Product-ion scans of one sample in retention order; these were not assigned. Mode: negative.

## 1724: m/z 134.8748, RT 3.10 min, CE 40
```
(132.8675,1000)
(93.0461,276)
(92.9203,146)
(90.9253,21)
(87.0090,20)
```

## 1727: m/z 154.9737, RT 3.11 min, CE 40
```
(110.9844,1000)
(66.9943,262)
(108.9888,98)
(154.9739,93)
(64.9986,40)
```

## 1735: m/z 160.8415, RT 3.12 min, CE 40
```
(130.9833,1000)
(102.9892,882)
(160.8417,719)
(131.9843,259)
(132.9806,251)
(103.9900,201)
(104.9864,190)
(86.9940,188)
(114.9887,188)
(97.0663,126)
(158.8914,72)
(87.9254,66)
(88.9914,58)
(78.9591,54)
(61.9883,51)
(70.9988,45)
(71.0138,40)
(118.0302,39)
(116.9864,39)
(85.0296,37)
(131.0350,35)
(73.0297,35)
(109.0733,31)
```

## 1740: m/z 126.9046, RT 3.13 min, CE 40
```
(126.9048,1000)
(82.9896,546)
(84.9852,122)
(83.0504,50)
(98.9848,34)
(80.9940,29)
```

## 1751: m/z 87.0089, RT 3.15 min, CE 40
```
(60.9928,1000)
(87.0089,808)
(59.0136,94)
(84.9854,90)
```

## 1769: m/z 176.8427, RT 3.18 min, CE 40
```
(146.9608,1000)
(118.9659,553)
(147.9640,56)
(176.8430,37)
(134.8750,31)
(148.9652,29)
```

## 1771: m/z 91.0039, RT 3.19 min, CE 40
```
(89.0247,1000)
(60.9929,293)
(88.9883,164)
```

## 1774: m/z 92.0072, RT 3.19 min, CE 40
```
(63.7935,1000)
```

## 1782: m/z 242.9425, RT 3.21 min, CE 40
```
(146.9608,1000)
(174.9556,214)
(118.9660,71)
(78.9590,26)
(147.9643,26)
```

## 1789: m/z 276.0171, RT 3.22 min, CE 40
```
(103.9206,1000)
(110.9853,813)
(186.0219,570)
(78.9590,434)
(155.0022,354)
(87.9255,300)
(130.0870,241)
(187.0255,212)
(104.9283,103)
(102.9492,84)
(181.8968,80)
(131.0903,42)
(118.0412,42)
(212.0224,42)
(105.9359,39)
(153.9986,37)
(123.9462,36)
(156.0424,36)
(119.9149,35)
(181.0083,32)
(128.0712,31)
(117.0374,30)
(61.9883,28)
(230.0119,25)
(248.0205,25)
(101.9257,24)
(90.9339,22)
```

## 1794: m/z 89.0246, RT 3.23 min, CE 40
```
(89.0247,1000)
(60.9928,404)
```

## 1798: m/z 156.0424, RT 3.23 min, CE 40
```
(156.0425,1000)
(110.9844,796)
(112.0338,502)
(66.9943,218)
(111.0304,95)
(89.0248,36)
(88.9884,28)
(130.0440,21)
```

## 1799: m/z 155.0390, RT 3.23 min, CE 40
```
(110.9845,1000)
(112.0338,492)
(155.0393,342)
(66.9943,266)
(111.0305,114)
(108.9888,76)
(89.0247,27)
(88.9883,24)
(130.0441,22)
(64.9987,22)
```

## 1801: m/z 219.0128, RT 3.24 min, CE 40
```
(151.0257,1000)
(152.0293,275)
(148.9545,136)
(108.9889,97)
(159.8597,84)
(108.0207,76)
(153.0326,49)
(118.9660,47)
(61.9882,46)
(152.9774,44)
(89.0247,29)
(154.9470,21)
```

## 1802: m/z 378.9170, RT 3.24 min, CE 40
```
(174.9556,1000)
(146.9609,541)
(175.9591,26)
```

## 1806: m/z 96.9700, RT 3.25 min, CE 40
```
(78.9591,1000)
(96.9699,218)
```

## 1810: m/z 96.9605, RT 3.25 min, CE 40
```
(78.9590,1000)
(96.9605,332)
```

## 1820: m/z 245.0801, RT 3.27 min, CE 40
```
(146.9608,1000)
(116.9286,242)
(174.9556,187)
(150.9537,179)
(147.9642,131)
(118.9658,103)
(172.8853,68)
(137.0830,62)
(148.9650,60)
(200.8816,45)
(103.9206,37)
(178.9486,34)
(88.0407,29)
(99.9264,23)
```

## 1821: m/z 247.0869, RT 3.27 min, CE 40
```
(112.9857,1000)
(116.9285,213)
(150.9536,130)
(103.9207,115)
(136.9095,114)
(180.9238,100)
(151.0256,99)
(136.9325,97)
(78.9593,55)
(87.9255,54)
(92.9204,31)
(172.8848,26)
(200.8798,24)
(137.0831,23)
(152.9174,23)
```

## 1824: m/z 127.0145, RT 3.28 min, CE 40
```
(84.9853,1000)
(82.9895,669)
(127.0146,157)
(83.0504,80)
(98.9850,38)
(116.9473,30)
```

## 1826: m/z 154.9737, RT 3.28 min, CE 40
```
(110.9844,1000)
(66.9943,256)
(108.9887,105)
(154.9738,94)
(112.0338,70)
(113.0734,48)
(64.9986,40)
(88.9884,23)
(112.0703,23)
```

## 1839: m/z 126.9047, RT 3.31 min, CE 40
```
(126.9047,1000)
(82.9896,331)
(84.9853,77)
(83.0501,34)
(98.9849,21)
(80.9941,18)
(107.9320,7)
```

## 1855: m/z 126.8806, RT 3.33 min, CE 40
```
(82.9896,1000)
(126.8808,260)
(83.0503,121)
(84.9854,91)
(98.9850,63)
(80.9941,60)
(81.0346,22)
```

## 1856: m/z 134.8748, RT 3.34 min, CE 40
```
(132.8676,1000)
(91.0507,131)
(92.9203,117)
(87.0093,33)
(89.0470,21)
```

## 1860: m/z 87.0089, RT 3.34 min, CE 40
```
(87.0089,1000)
(60.9929,695)
(79.9416,64)
(66.9713,58)
(54.0754,57)
```

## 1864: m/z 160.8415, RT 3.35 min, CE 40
```
(130.9833,1000)
(102.9891,843)
(160.8416,808)
(104.9867,287)
(131.9840,235)
(86.9940,201)
(132.9808,190)
(114.9886,166)
(103.9902,128)
(73.0296,122)
(97.0666,117)
(158.8916,61)
(88.9919,51)
(87.9947,48)
(115.9895,46)
(57.0344,46)
(70.9990,44)
(116.9864,43)
(115.0765,42)
(78.9591,41)
(159.0654,39)
(61.9881,35)
(118.0303,33)
```

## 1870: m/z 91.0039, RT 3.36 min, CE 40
```
(89.0246,1000)
(60.9929,701)
(88.9883,238)
(79.0375,90)
```

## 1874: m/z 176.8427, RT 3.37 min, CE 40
```
(146.9608,1000)
(118.9659,538)
(147.9640,38)
(176.8428,34)
(148.9656,25)
```

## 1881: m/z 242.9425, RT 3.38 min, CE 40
```
(146.9608,1000)
(174.9556,215)
(118.9659,80)
(78.9592,29)
(147.9643,26)
```

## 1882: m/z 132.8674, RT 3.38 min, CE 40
```
(132.8675,1000)
(88.0406,15)
(115.9207,7)
(96.9702,6)
(107.0364,5)
```

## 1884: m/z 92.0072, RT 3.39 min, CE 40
```
(65.6239,1000)
(90.0284,976)
(88.6038,894)
(50.8750,888)
(67.9446,862)
(60.2393,773)
```

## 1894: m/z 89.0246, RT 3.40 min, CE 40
```
(89.0246,1000)
(60.9928,340)
(87.0089,55)
```

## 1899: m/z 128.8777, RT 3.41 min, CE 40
```
(84.9853,1000)
(126.9048,452)
(61.9881,394)
(82.9896,203)
(128.8779,115)
(88.0406,34)
(126.8806,33)
(116.9472,33)
```

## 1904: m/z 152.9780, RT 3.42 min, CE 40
```
(110.9844,1000)
(108.9887,394)
(66.9943,210)
(64.9986,145)
(152.9778,33)
```

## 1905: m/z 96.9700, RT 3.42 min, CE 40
```
(78.9591,1000)
(96.9699,185)
```

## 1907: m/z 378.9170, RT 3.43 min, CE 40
```
(174.9556,1000)
(146.9608,633)
(175.9586,52)
```

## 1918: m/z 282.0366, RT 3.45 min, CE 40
```
(103.9206,1000)
(192.0418,779)
(136.1072,606)
(130.0869,204)
(191.0382,188)
(135.1037,185)
(104.9281,151)
(194.0163,143)
(103.9527,135)
(108.9888,131)
(87.9258,119)
(152.9779,112)
(134.0918,96)
(210.0522,81)
(123.9461,48)
(105.9359,45)
(235.9933,42)
(254.0428,36)
(90.9337,36)
(236.0314,31)
(90.9491,30)
(227.8245,22)
(208.2247,21)
(156.0671,21)
(98.9571,20)
```

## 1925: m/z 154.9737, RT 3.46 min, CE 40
```
(110.9844,1000)
(66.9943,269)
(108.9887,103)
(154.9738,98)
(64.9985,31)
(89.0246,26)
```

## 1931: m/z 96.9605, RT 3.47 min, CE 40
```
(78.9591,1000)
(96.9605,304)
```

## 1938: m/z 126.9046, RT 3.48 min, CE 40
```
(126.9047,1000)
(82.9895,370)
(84.9853,89)
(83.0503,46)
(80.9940,21)
(98.9850,21)
```

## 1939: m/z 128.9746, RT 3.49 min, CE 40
```
(84.9853,1000)
(61.9881,523)
(126.9047,336)
(82.9895,164)
(128.9748,155)
(88.0407,31)
```

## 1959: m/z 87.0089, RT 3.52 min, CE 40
```
(87.0088,1000)
(60.9928,524)
(83.8865,61)
(50.9763,60)
```

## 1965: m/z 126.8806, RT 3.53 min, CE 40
```
(82.9896,1000)
(126.8806,298)
(83.0503,113)
(84.9854,87)
(98.9847,61)
(80.9940,56)
(85.0296,22)
```

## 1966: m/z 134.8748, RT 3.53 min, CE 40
```
(132.8675,1000)
(92.9205,132)
(107.0364,53)
(87.0091,46)
```

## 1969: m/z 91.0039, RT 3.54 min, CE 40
```
(89.0247,1000)
(60.9929,350)
(88.9883,173)
```

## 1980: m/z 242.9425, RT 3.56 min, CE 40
```
(146.9608,1000)
(174.9556,222)
(118.9659,63)
(147.9645,21)
(189.0077,20)
```

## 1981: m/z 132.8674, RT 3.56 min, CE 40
```
(132.8675,1000)
(107.0365,24)
(87.0453,9)
(115.9205,7)
(115.0035,6)
(102.9891,6)
```

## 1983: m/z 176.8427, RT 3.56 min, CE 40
```
(146.9608,1000)
(118.9659,475)
(176.8429,144)
(147.9645,39)
(174.9548,20)
```

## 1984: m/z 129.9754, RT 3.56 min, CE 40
```
(84.9853,1000)
(61.9881,804)
(102.9891,90)
(87.0453,83)
(85.0660,42)
(88.0406,36)
```

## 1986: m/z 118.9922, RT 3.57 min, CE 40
```
(116.9284,1000)
(99.9262,185)
(73.0294,128)
(61.9881,93)
(75.0363,70)
(100.9265,35)
(74.0329,34)
(76.0398,32)
(59.0136,31)
(72.9931,27)
(118.9921,22)
```

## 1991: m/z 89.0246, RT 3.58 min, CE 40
```
(89.0246,1000)
(60.9928,202)
(87.0086,22)
(58.9009,15)
(51.9450,14)
```

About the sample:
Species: Caenorhabditis elegans
Method: negative mode
Treatment: heat shock
Fraction: 4-4.5 min
Sample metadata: fractionation: fraction 4-4.5 min
Project: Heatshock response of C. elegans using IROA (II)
